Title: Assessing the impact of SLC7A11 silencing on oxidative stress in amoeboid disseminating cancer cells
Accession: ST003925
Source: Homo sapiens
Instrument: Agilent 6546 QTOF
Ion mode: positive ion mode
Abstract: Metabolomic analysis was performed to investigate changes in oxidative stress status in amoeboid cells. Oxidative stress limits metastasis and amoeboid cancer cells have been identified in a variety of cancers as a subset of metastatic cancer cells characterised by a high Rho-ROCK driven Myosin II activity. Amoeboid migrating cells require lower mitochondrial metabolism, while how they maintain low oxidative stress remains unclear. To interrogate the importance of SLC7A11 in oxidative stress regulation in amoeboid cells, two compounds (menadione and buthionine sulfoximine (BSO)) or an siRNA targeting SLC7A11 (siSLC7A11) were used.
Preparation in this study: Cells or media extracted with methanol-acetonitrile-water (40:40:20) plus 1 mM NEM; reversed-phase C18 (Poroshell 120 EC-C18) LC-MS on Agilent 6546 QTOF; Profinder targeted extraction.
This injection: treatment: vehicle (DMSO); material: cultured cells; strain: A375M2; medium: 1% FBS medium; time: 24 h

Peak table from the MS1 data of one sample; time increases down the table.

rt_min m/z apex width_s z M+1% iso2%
13.56 357.083 3.1e4 6 1 18 -
13.56 160.040 9.0e3 6 - - -
13.57 523.119 3.2e4 5 1 31 -
13.57 235.071 1.1e4 7 - - -
13.57 155.079 1.0e4 7 - - -
13.57 443.184 8.5e3 5 - - -
13.57 257.052 5.8e3 4 - - -
13.59 375.165 5.8e3 4 - - -
13.59 273.081 5.7e3 5 - - -
13.61 320.155 9.6e3 7 - - -
13.61 461.266 6.5e3 18 - - -
13.64 364.169 5.6e3 4 - - -
13.66 196.905 3.3e4 171 - - -
13.66 773.264 1.5e4 5 1 41 -
13.66 376.145 7.0e3 6 - - -
13.66 460.096 5.7e3 4 - - -
13.71 496.330 6.9e3 8 - - -
13.71 428.823 5.2e3 87 - - -
13.74 197.125 7.4e3 6 - - -
13.79 427.274 9.0e3 4 - - -
13.81 266.169 1.7e4 6 - - -
13.89 1208.301 5.6e3 9 - - -
13.91 1208.427 7.2e3 7 - - -
13.91 1208.742 6.5e3 8 - - -
13.91 1410.164 6.0e3 8 - - -
13.92 471.177 2.8e4 6 1 15 -
13.92 1208.588 1.2e4 7 - - -
13.92 1208.727 1.0e4 7 - - -
13.92 1209.005 7.9e3 7 - - -
13.92 472.178 6.8e3 6 - - -
13.92 1209.168 6.7e3 5 - - -
13.92 476.139 6.5e3 13 - - -
13.92 1409.683 5.5e3 9 3 132 -
13.92 1211.867 5.2e3 9 - - -
13.94 1208.873 9.8e3 8 - - -
13.94 1209.019 7.9e3 6 - - -
13.94 1208.444 7.0e3 6 - - -
13.94 1208.567 6.7e3 7 - - -
13.94 1208.710 6.7e3 10 - - -
13.94 1211.587 6.3e3 8 - - -
13.94 1208.283 5.1e3 5 1 73 -
13.97 118.919 2.6e4 169 - - -
13.97 341.152 7.0e3 21 - - -
13.97 397.150 6.2e3 5 - - -
13.99 420.204 1.3e4 6 1 27 -
14.01 311.099 1.5e4 6 - - -
14.02 236.897 1.7e4 193 - - -
14.02 186.219 1.0e4 6 - - -
14.02 181.095 6.8e3 4 - - -
14.06 453.182 1.4e4 6 1 38 -
14.06 263.121 7.8e3 7 - - -
14.06 469.156 6.2e3 4 - - -
14.09 102.924 1.1e4 139 - - -
14.16 487.173 6.8e3 6 - - -
14.16 451.188 6.4e3 6 - - -
14.21 447.287 1.2e4 16 1 29 -
14.21 289.137 9.9e3 9 - - -
14.24 176.968 8.5e3 173 - - -
14.27 514.294 1.2e4 6 - - -
14.27 402.124 6.6e3 6 - - -
14.29 475.356 9.7e3 6 - - -
14.29 469.156 5.8e3 5 - - -
14.31 453.182 1.3e4 6 1 34 -
14.31 519.318 9.8e3 52 - - -
14.31 267.117 5.9e3 7 - - -
14.33 496.334 3.0e4 61 - - -
14.34 242.281 3.4e4 6 1 23 -
14.34 360.270 1.2e4 5 - - -
14.34 589.446 9.1e3 12 1 48 -
14.34 492.251 5.2e3 4 - - -
14.38 518.315 2.7e4 55 - - -
14.39 467.390 1.3e4 5 1 32 -
14.39 497.337 8.9e3 53 - - -
14.41 611.428 1.9e4 16 1 36 -
14.43 393.111 8.7e3 6 - - -
14.44 449.094 1.6e4 5 - - -
14.44 643.263 1.1e4 6 1 48 -
14.44 366.138 1.1e4 6 - - -
14.44 670.198 5.3e3 5 - - -
14.46 710.189 2.8e4 6 1 47 11
14.46 1273.450 2.6e4 4 1 69 35
14.46 323.591 2.0e4 6 2 32 -
14.46 336.174 1.3e4 6 - - -
14.46 840.147 1.3e4 6 1 36 -
14.46 481.165 1.3e4 6 1 31 -
14.46 643.268 1.0e4 7 1 52 -
14.46 645.208 8.2e3 4 - - -
14.46 694.212 8.1e3 6 1 55 -
14.46 315.602 8.0e3 6 2 52 -
14.46 846.160 6.2e3 6 1 65 -
14.46 356.120 6.1e3 4 - - -
14.46 336.114 5.9e3 6 - - -
14.46 685.284 5.7e3 4 - - -
14.48 716.205 8.5e3 7 - - -
14.48 778.174 5.8e3 6 - - -
14.48 862.126 5.5e3 5 1 54 -
14.49 453.183 1.5e4 6 1 27 -
14.49 469.157 9.1e3 6 - - -
14.49 279.127 6.4e3 5 - - -
14.51 197.126 1.7e4 7 - - -
14.51 281.096 5.9e3 7 - - -
14.51 353.189 5.8e3 10 - - -
14.53 337.193 7.8e3 8 - - -
14.53 334.290 5.9e3 4 - - -
14.54 226.250 1.2e4 5 - - -
14.54 183.110 7.6e3 5 - - -
14.54 299.106 7.6e3 9 - - -
14.56 501.192 8.3e3 6 - - -
14.56 155.080 7.0e3 4 - - -
14.59 373.215 5.8e3 13 - - -
14.61 491.124 6.6e3 5 - - -
14.63 258.878 5.4e3 157 - - -
14.63 213.144 5.3e3 6 - - -
14.64 572.407 8.4e3 7 1 36 -
14.66 453.183 1.1e4 6 - - -
14.68 212.116 1.2e4 5 - - -
14.69 147.079 2.8e4 5 - - -
14.69 119.084 1.3e4 5 - - -
14.71 191.105 1.2e4 6 - - -
14.73 477.159 9.7e3 11 1 34 -
14.73 172.168 6.7e3 4 - - -
14.74 365.189 6.4e3 13 - - -
14.76 649.225 6.1e3 18 - - -
14.78 469.178 2.6e4 6 1 33 -
14.78 345.083 2.0e4 12 1 20 -
14.79 557.212 9.2e3 7 - - -
14.81 271.271 9.5e3 8 - - -
14.84 313.354 1.2e4 9 1 35 -
14.84 296.252 1.2e4 6 1 22 -
14.84 271.161 8.5e3 6 - - -
14.84 279.153 5.2e3 7 - - -
14.86 285.286 6.9e3 6 - - -
14.88 338.338 2.9e4 7 1 20 -
14.88 377.346 2.4e4 6 1 31 -
14.88 240.230 8.0e3 7 - - -
14.88 301.280 6.7e3 5 - - -
14.88 555.202 6.1e3 6 - - -
14.88 320.328 6.0e3 6 - - -
14.89 567.272 1.1e4 6 - - -
14.91 318.296 2.7e4 5 1 21 -
14.91 435.205 1.0e4 6 - - -
14.91 142.121 5.2e3 6 - - -
14.93 340.278 2.9e4 5 1 22 -
14.93 230.245 8.9e3 6 - - -
14.93 295.066 8.1e3 6 - - -
14.93 877.529 6.3e3 7 1 87 -
14.93 357.367 5.2e3 12 - - -
14.94 1023.358 1.9e4 5 1 54 -
14.94 1037.572 9.2e3 6 1 78 30
14.94 240.133 6.8e3 6 - - -
14.94 565.183 5.7e3 7 - - -
14.96 501.192 1.2e4 6 1 32 -
14.99 384.304 1.1e4 6 - - -
14.99 362.322 9.2e3 6 - - -
14.99 453.183 7.3e3 6 - - -
14.99 395.163 6.5e3 17 - - -
15.03 186.220 7.8e3 5 - - -
15.04 323.143 6.5e3 16 - - -
15.06 326.313 8.0e3 5 - - -
15.08 249.218 3.2e4 13 1 20 -
15.08 331.245 2.9e4 5 1 20 -
15.08 270.073 7.5e3 8 - - -
15.08 382.340 6.6e3 5 - - -
15.08 288.918 6.5e3 39 - - -
15.08 548.333 6.0e3 12 1 47 -
15.09 288.286 1.7e4 6 1 15 -
15.09 501.192 1.2e4 9 1 24 -
15.11 469.178 2.7e4 6 1 34 -
15.11 505.329 2.2e4 15 1 34 -
15.11 365.273 1.8e4 6 1 23 -
15.11 240.229 1.2e4 6 - - -
15.11 343.291 1.1e4 6 - - -
15.11 133.063 5.9e3 6 - - -
15.11 353.153 5.8e3 6 - - -
15.13 399.194 3.2e4 19 1 24 -
15.13 519.142 9.8e3 6 - - -
15.13 293.169 6.2e3 17 - - -
15.16 509.096 8.1e3 5 - - -
15.16 244.260 5.3e3 6 - - -
15.18 539.147 1.1e4 7 1 39 -
15.18 1023.358 1.0e4 5 1 50 -
15.18 1037.572 8.5e3 6 - - -
15.18 323.302 6.9e3 6 - - -
15.19 472.189 8.2e3 14 1 39 -
15.19 220.932 7.9e3 244 - - -
15.21 535.245 5.3e3 6 - - -
15.24 339.131 1.2e4 6 - - -
15.24 317.149 5.7e3 6 - - -
15.24 451.225 5.6e3 7 - - -
15.26 353.385 7.6e3 10 1 39 -
15.28 198.938 7.5e3 173 - - -
15.31 250.175 1.5e4 10 - - -
15.33 397.179 2.8e4 12 1 22 -
15.33 466.236 2.0e4 6 1 25 -
15.33 733.279 8.4e3 7 1 52 -
15.33 789.240 5.2e3 8 - - -
15.34 733.272 7.9e3 7 1 54 -
15.34 200.235 6.9e3 7 - - -
15.34 310.268 6.9e3 5 - - -
15.34 485.230 6.7e3 10 1 46 -
15.36 441.205 1.8e4 7 1 25 -
15.38 414.328 1.7e4 6 1 28 -
15.38 244.261 1.6e4 6 - - -
15.38 425.167 8.5e3 6 1 29 -
15.38 254.245 7.0e3 6 - - -
15.38 332.327 6.5e3 11 - - -
15.39 227.123 1.3e4 6 - - -
15.41 327.128 2.5e4 6 1 24 -
15.41 245.125 7.5e3 7 - - -
15.41 353.154 6.3e3 6 - - -
15.43 271.162 9.6e3 7 - - -
15.43 126.053 6.5e3 9 - - -
15.44 293.144 2.7e4 6 1 17 -
15.44 471.215 1.2e4 24 1 34 -
15.44 263.234 6.2e3 9 - - -
15.44 169.095 5.2e3 7 - - -
15.46 301.072 1.7e4 6 1 28 -
15.46 279.090 6.7e3 6 - - -
15.48 320.201 1.3e4 7 - - -
15.51 426.159 1.9e4 6 1 23 -
15.58 310.268 1.0e4 5 - - -
15.58 475.388 6.0e3 6 - - -
15.58 441.204 5.3e3 6 - - -
15.61 1178.614 1.4e4 8 1 74 30
15.63 1162.621 2.9e4 8 1 71 29
15.63 626.239 2.0e4 11 1 37 -
15.63 1038.494 1.7e4 13 1 65 33
15.63 390.333 7.4e3 5 - - -
15.63 829.269 6.5e3 9 1 63 -
15.64 1076.400 9.8e3 6 1 58 -
15.64 1078.302 6.5e3 6 1 62 -
15.66 367.132 1.0e4 7 1 20 -
15.66 211.142 8.0e3 7 - - -
15.68 453.072 3.3e4 6 1 25 -
15.68 244.261 5.7e3 6 - - -
15.69 332.596 6.9e3 12 - - -
15.71 547.238 8.1e3 6 1 35 -
15.71 539.147 6.0e3 6 - - -
15.73 773.267 2.4e4 7 - - -
15.73 628.340 8.0e3 5 1 47 -
15.74 381.184 2.9e4 8 1 28 -
15.74 1178.624 5.2e3 5 - - -
15.76 228.266 1.2e4 6 1 23 -
15.78 387.318 1.2e4 5 1 26 -
15.79 467.142 1.7e4 9 - - -
15.79 387.137 1.2e4 6 1 32 -
15.79 228.241 6.9e3 5 - - -
15.81 451.168 2.2e4 13 1 29 -
15.81 207.030 1.3e4 5 - - -
15.81 223.061 7.1e3 7 - - -
15.81 305.154 5.8e3 86 - - -
15.83 280.260 9.7e3 6 - - -
15.83 469.178 7.5e3 14 1 35 -
15.84 355.241 5.1e3 8 - - -
15.86 391.204 5.6e3 8 1 43 -
15.88 611.240 2.1e4 7 1 53 13
15.88 627.214 8.6e3 6 1 35 -
15.89 789.240 8.5e3 6 1 43 -
15.89 225.194 6.0e3 5 - - -
15.91 270.276 1.3e4 5 - - -
15.91 277.138 5.9e3 8 - - -
15.93 467.152 3.2e4 6 - - -
15.94 453.205 5.9e3 27 - - -
15.96 272.255 1.6e4 7 1 22 -
15.96 294.237 6.1e3 7 - - -
15.98 102.090 1.1e4 7 - - -
15.98 342.384 5.8e3 6 - - -
15.98 140.000 5.6e3 117 - - -
15.99 563.371 1.5e4 15 - - -
15.99 389.180 8.7e3 6 - - -
15.99 273.143 5.5e3 8 - - -
16.01 402.317 1.6e4 5 1 27 -
16.01 1162.622 1.3e4 8 1 82 44
16.01 296.181 7.3e3 6 - - -
16.01 363.294 5.9e3 6 - - -
16.03 326.375 1.9e4 9 - - -
16.03 1038.494 1.3e4 7 1 58 28
16.03 327.378 7.5e3 8 - - -
16.03 555.374 5.2e3 13 - - -
16.06 273.107 1.6e4 9 1 21 -
16.08 341.386 1.5e4 22 - - -
16.08 551.206 6.2e3 7 - - -
16.09 410.370 1.7e4 6 1 35 -
16.11 277.250 2.5e4 23 - - -
16.11 364.184 5.2e3 7 - - -
16.13 555.365 7.1e3 41 - - -
16.14 342.370 1.3e4 5 - - -
16.14 309.081 9.4e3 6 - - -
16.14 776.276 7.2e3 7 - - -
16.14 751.288 6.4e3 7 1 56 -
16.14 288.919 6.1e3 150 - - -
16.16 626.238 5.7e3 19 - - -
16.16 1287.668 5.5e3 13 1 71 37
16.16 278.253 5.5e3 22 - - -
16.19 270.276 2.7e4 5 1 20 -
16.19 538.248 1.4e4 8 1 35 -
16.19 469.178 8.1e3 7 - - -
16.23 380.324 1.2e4 5 1 26 -
16.24 455.221 2.0e4 9 1 28 -
16.26 486.162 2.0e4 6 1 31 -
16.26 271.185 1.8e4 7 1 20 -
16.26 317.150 1.7e4 6 1 19 19
16.28 1163.541 6.8e3 14 1 73 33
16.28 396.209 5.6e3 5 - - -
16.28 343.374 5.4e3 4 - - -
16.31 544.332 2.6e4 31 1 39 -
16.31 310.156 8.1e3 6 - - -
16.33 522.351 3.2e4 27 1 34 -
16.33 340.354 1.4e4 5 1 21 -
16.33 348.323 7.1e3 6 - - -
16.33 280.652 5.3e3 23 - - -
16.33 302.303 5.2e3 7 - - -
16.34 351.296 1.0e4 6 - - -
16.34 338.126 7.9e3 14 - - -
16.34 329.313 6.2e3 7 - - -
16.36 390.305 2.8e4 5 1 24 -
16.36 353.147 9.2e3 7 - - -
16.36 228.266 6.6e3 6 - - -
16.36 331.165 6.2e3 8 - - -
16.36 1067.795 6.0e3 5 - - -
16.36 323.267 5.3e3 4 - - -
16.38 374.161 8.8e3 6 - - -
16.39 339.151 2.6e4 6 1 19 -
16.39 277.177 1.8e4 7 1 25 -
16.39 333.134 6.5e3 6 - - -
16.41 342.370 1.2e4 6 1 37 -
16.41 262.141 9.2e3 6 - - -
16.41 244.261 7.7e3 5 - - -
16.41 626.241 5.5e3 12 - - -
16.43 555.382 7.5e3 21 1 25 -
16.43 133.063 6.4e3 7 - - -
16.44 382.339 3.2e4 6 1 37 -
16.44 357.185 1.0e4 6 1 33 -
16.44 297.130 5.7e3 10 - - -
16.48 469.158 1.3e4 7 1 29 -
16.48 301.253 7.6e3 6 - - -
16.49 555.374 8.2e3 17 - - -
16.49 409.143 8.0e3 14 - - -
16.53 316.318 5.5e3 5 - - -
16.54 555.395 5.4e3 14 - - -
16.56 282.277 6.8e3 5 - - -
16.58 453.164 2.8e4 6 1 30 17
16.58 419.236 8.8e3 6 - - -
16.59 435.210 5.7e3 8 - - -
16.59 943.639 5.3e3 9 - - -
16.61 342.370 1.8e4 5 1 19 -
16.61 524.366 1.6e4 48 - - -
16.61 489.299 8.2e3 11 1 30 -
16.63 340.355 1.4e4 6 1 31 -
16.63 547.351 5.3e3 47 - - -
16.64 664.195 1.2e4 8 - - -
16.66 769.297 2.3e4 9 1 43 16
16.68 447.122 8.2e3 6 1 34 -
16.68 785.270 6.1e3 10 - - -
16.68 429.076 5.4e3 7 - - -
16.68 451.056 5.3e3 5 - - -
16.69 546.348 1.3e4 51 - - -
16.69 762.391 1.3e4 6 1 46 -
16.69 886.517 7.7e3 7 1 60 -
16.69 348.323 6.8e3 6 - - -
16.69 525.369 6.1e3 46 - - -
16.71 388.091 1.4e4 6 1 35 -
16.71 299.180 9.3e3 7 - - -
16.71 249.155 6.4e3 105 - - -
16.73 628.196 7.2e3 7 1 29 -
16.73 293.205 5.3e3 7 - - -
16.76 340.354 1.7e4 6 - - -
16.76 118.085 7.4e3 93 - - -
16.76 335.216 6.4e3 24 - - -
16.78 316.318 2.4e4 5 1 22 -
16.78 554.368 2.2e4 6 - - -
16.78 1163.542 6.3e3 36 1 82 -
16.79 282.276 2.2e4 6 1 24 -
16.79 619.195 7.9e3 6 1 32 -
16.79 300.287 7.5e3 5 - - -
16.79 445.179 7.4e3 14 1 28 -
16.83 419.156 2.6e4 5 - - -
16.83 898.314 1.5e4 18 1 55 -
16.83 349.131 1.1e4 7 1 23 -
16.83 1067.783 8.6e3 55 1 64 40
16.83 272.292 5.3e3 7 - - -
16.84 255.120 3.1e4 6 1 16 -
16.84 209.115 2.2e4 6 1 18 -
16.84 237.110 2.2e4 7 - - -
16.84 1052.795 1.1e4 53 1 51 26
16.84 293.067 8.1e3 6 - - -
16.84 417.116 6.4e3 6 - - -
16.84 423.133 5.7e3 7 - - -
16.86 403.196 2.2e4 9 1 26 -
16.86 419.168 1.5e4 8 1 23 19
16.86 232.110 1.2e4 7 1 22 -
16.86 383.180 8.8e3 10 1 36 -
16.86 219.136 5.5e3 7 - - -
16.88 342.370 2.3e4 6 1 27 -
16.88 515.278 2.2e4 22 - - -
16.88 917.593 6.1e3 7 1 76 -
16.88 290.282 5.8e3 6 - - -
16.88 621.412 5.2e3 17 - - -
16.89 569.359 1.7e4 78 - - -
16.91 587.299 1.1e4 16 1 34 -
